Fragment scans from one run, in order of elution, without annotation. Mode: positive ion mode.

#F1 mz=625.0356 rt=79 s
# Peak m/z	Intensity
393.9701	3
455.9861	2
475.9936	3
477.9895	4
540.0056	12
558.0159	4
622.0286	100
623.0319	18

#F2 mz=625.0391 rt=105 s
# Peak m/z	Intensity
393.9708	2
475.9933	2
477.9885	4
540.0061	12
558.0157	4
622.0288	100
623.0317	19

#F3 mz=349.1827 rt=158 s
# Peak m/z	Intensity
97.0291	4
136.0628	10
137.0449	10
349.1847	100

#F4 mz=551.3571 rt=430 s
# Peak m/z	Intensity
367.3200	25
368.3215	9
380.3102	5
551.3551	100

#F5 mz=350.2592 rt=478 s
# Peak m/z	Intensity
84.0168	4
93.0194	5
95.0858	8
112.0280	19
131.0020	40
149.0118	47
167.0222	21
223.0486	21
231.1443	6
295.1951	32
296.1986	5
313.2057	63
313.2722	6
314.2086	5
315.2202	6
331.2148	100
332.2173	15
334.2247	4

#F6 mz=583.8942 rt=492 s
# Peak m/z	Intensity
325.2172	8
459.2074	6
558.0146	5
583.8948	100

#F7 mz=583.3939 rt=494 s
# Peak m/z	Intensity
325.2159	4
558.0087	6
583.3950	100

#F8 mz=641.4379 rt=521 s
# Peak m/z	Intensity
283.2594	6
389.2619	4
641.4370	100

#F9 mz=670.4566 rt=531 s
# Peak m/z	Intensity
283.2619	4
670.4580	100

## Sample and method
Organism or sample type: Mus musculus
Acquired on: impact
Preparation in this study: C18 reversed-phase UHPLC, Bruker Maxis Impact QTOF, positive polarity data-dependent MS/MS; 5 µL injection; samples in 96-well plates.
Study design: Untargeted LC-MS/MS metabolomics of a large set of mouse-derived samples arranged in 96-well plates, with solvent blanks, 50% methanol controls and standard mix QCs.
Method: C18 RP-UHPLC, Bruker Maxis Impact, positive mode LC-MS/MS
